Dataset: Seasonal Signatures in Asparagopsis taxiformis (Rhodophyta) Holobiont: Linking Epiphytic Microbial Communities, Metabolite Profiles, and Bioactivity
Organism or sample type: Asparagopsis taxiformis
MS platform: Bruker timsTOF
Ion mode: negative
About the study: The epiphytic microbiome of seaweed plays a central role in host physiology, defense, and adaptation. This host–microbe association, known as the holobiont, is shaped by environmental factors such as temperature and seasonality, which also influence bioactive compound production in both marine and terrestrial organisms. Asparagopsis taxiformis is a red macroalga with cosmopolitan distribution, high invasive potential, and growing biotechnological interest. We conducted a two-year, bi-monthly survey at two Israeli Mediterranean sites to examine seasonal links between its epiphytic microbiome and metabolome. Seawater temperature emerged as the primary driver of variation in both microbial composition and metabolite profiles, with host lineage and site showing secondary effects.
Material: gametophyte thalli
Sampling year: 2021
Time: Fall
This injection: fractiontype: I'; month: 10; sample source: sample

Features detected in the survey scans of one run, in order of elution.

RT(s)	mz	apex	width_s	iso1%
733	204.9708	1.9e3	35	-
733	596.7843	1.6e3	18	-
733	351.8909	1.3e3	7	-
734	587.7996	2.2e3	22	-
734	142.9963	1.9e3	36	-
734	649.7633	1.5e3	7	-
734	376.8894	1.4e3	14	-
735	694.7597	1.6e3	16	-
735	482.8303	1.3e3	11	-
736	138.9105	2.0e3	54	-
736	641.7778	1.9e3	25	-
736	597.7982	1.2e3	9	-
736	638.7719	1.2e3	12	-
737	555.8084	1.6e3	15	-
737	429.8475	1.4e3	14	-
738	178.9631	1.6e3	35	-
739	396.8621	2.2e3	27	-
739	670.7562	2.1e3	29	-
739	376.8660	1.9e3	22	-
740	428.8387	1.3e3	8	-
741	604.7829	1.2e3	10	-
742	449.8442	2.1e3	21	-
742	402.8682	1.7e3	27	-
742	160.9497	1.6e3	26	-
743	476.8369	2.2e3	31	-
743	393.8588	1.5e3	15	-
744	364.8715	1.3e3	11	-
744	426.8419	1.3e3	18	-
745	323.8841	1.2e3	15	-
746	564.7917	2.3e3	34	-
746	386.8483	1.3e3	12	-
746	246.8985	1.2e3	5	-
746	492.8118	1.2e3	5	-
748	340.8766	1.4e3	10	-
748	410.8647	1.3e3	11	-
749	446.8408	1.4e3	5	-
751	304.9010	2.3e3	50	-
752	198.9364	1.7e3	45	-
753	406.8477	1.3e3	16	-
754	470.8362	1.4e3	19	-
754	220.9171	1.2e3	11	-
754	328.8820	1.2e3	6	-
759	388.8391	1.5e3	23	-
762	300.8849	1.8e3	54	-
763	328.8796	1.2e3	9	-
766	452.8151	1.2e3	27	-
767	220.8998	1.8e3	54	-
768	142.9963	1.2e3	7	-
770	222.9147	1.1e3	12	-
772	172.9580	1.5e3	19	-
776	158.9257	1.2e3	10	-
777	442.8095	1.2e3	10	-
778	340.8584	1.4e3	37	-
778	318.8769	1.4e3	10	-
783	204.9136	1.4e3	6	-
783	369.8360	1.2e3	11	-
784	198.9182	2.0e3	48	-
784	256.9026	1.7e3	26	-
785	278.8850	1.1e3	8	-
793	217.0032	1.7e3	48	-
804	176.8953	1.5e3	30	-
806	452.8134	1.3e3	12	-
807	198.9370	1.7e3	10	-
810	246.9304	1.9e3	39	-
811	222.9152	2.5e3	50	-
812	330.8795	1.9e3	37	-
813	304.9016	1.4e3	16	-
815	500.8139	1.4e3	9	-
816	436.8424	1.8e3	27	-
819	246.9421	1.6e3	18	-
819	376.9069	1.5e3	28	-
821	447.0094	1.2e3	6	-
822	512.9808	2.1e3	7	-
822	270.9427	1.9e3	38	-
822	253.0933	1.3e3	13	-
823	407.0160	2.1e3	8	-
823	472.9876	1.3e3	5	-
827	204.9707	1.8e3	23	-
829	394.8510	2.5e3	41	-
829	434.8471	2.2e3	28	-
829	184.9680	1.4e3	35	-
829	500.8149	1.2e3	5	-
830	166.9573	2.2e3	43	-
830	456.8344	2.0e3	32	-
831	288.8878	1.4e3	18	-
831	546.8251	1.3e3	17	-
832	284.8674	1.5e3	25	-
832	350.8392	1.3e3	16	-
833	392.8551	1.5e3	20	-
833	458.8285	1.4e3	6	-
834	209.1545	2.4e3	4	-
837	328.1686	2.1e3	4	-
837	310.9354	1.7e3	36	-
838	352.8627	2.4e3	59	-
840	171.1390	2.2e3	5	-
841	156.9213	1.4e3	15	-
844	286.8910	2.3e3	44	-
852	443.1413	1.7e3	36	-
859	343.2675	1.6e3	28	-
860	240.0787	1.5e3	7	-
862	419.1516	1.9e3	24	-
863	701.5942	2.1e3	28	-
863	307.1958	1.7e3	28	-
864	641.5726	2.2e3	32	-
865	467.2310	2.4e3	32	-
865	100.9336	2.3e3	32	-
865	740.6405	2.1e3	36	-
865	534.3537	1.3e3	18	-
866	678.5518	1.8e3	24	-
866	469.2388	1.7e3	46	-
866	700.3240	1.5e3	28	-
866	587.3390	1.4e3	11	-
868	312.2909	2.3e3	41	-
868	702.5982	2.0e3	33	-
868	367.1643	1.4e3	12	-
869	519.3905	2.3e3	31	-
869	325.3114	1.6e3	11	-
869	449.2942	1.5e3	17	-
869	726.6245	1.4e3	15	-
869	299.0443	1.3e3	11	-
870	375.2938	2.2e3	27	-
870	617.4823	1.8e3	25	-
871	798.5545	1.6e3	33	-
871	489.2683	1.5e3	31	-
871	835.5565	1.4e3	26	-
872	116.9725	1.8e3	48	-
872	534.4088	1.8e3	30	-
872	475.3867	1.5e3	15	-
872	172.8429	1.4e3	26	-
872	642.5753	1.3e3	8	-
873	261.0600	1.6e3	28	-
874	465.2242	1.7e3	29	-
875	719.5978	1.7e3	28	-
875	116.9624	1.6e3	19	-
875	512.3614	1.2e3	5	-
876	679.5484	1.6e3	22	-
876	690.5805	1.5e3	20	-
877	221.0673	1.4e3	42	-
877	808.5317	1.4e3	17	-
877	654.6041	1.3e3	32	-
878	690.2839	1.9e3	20	-
878	240.0787	1.7e3	19	-
882	156.9549	1.7e3	46	-
887	119.9470	1.5e3	42	-
